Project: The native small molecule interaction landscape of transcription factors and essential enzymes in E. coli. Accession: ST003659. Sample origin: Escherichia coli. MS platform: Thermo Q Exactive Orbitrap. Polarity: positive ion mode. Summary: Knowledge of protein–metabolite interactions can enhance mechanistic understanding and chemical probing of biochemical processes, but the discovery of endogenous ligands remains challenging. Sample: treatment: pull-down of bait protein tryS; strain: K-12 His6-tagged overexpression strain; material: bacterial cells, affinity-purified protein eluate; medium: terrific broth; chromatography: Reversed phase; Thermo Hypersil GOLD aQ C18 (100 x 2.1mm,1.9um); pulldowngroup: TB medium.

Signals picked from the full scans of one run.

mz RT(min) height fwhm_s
118.088 9.36 1.5e6 6
938.751 9.36 1.5e5 7
194.117 9.38 3.2e5 58
544.457 9.40 1.7e5 20
235.330 9.44 6.8e5 15
487.392 9.44 2.7e5 17
164.143 9.44 2.6e5 9
118.089 9.46 1.8e6 19
118.157 9.50 1.9e6 15
266.250 9.50 2.5e5 5
118.020 9.50 2.4e5 9
1377.090 9.50 2.2e5 30
504.391 9.52 1.9e5 6
155.154 9.59 2.8e5 13
118.225 9.63 2.5e5 20
503.387 9.65 5.6e5 13
118.149 9.65 4.1e5 16
269.186 9.65 3.0e5 17
144.138 9.65 2.4e5 10
502.413 9.71 2.4e5 46
118.087 9.73 1.5e6 7
313.320 9.73 1.2e6 12
235.139 9.73 9.0e5 20
118.093 9.73 3.3e5 15
501.406 9.79 6.9e5 9
118.157 9.81 1.7e6 12
140.104 9.81 1.7e6 8
118.160 9.81 2.3e5 7
118.089 9.88 1.1e6 8
800.528 9.92 2.7e5 10
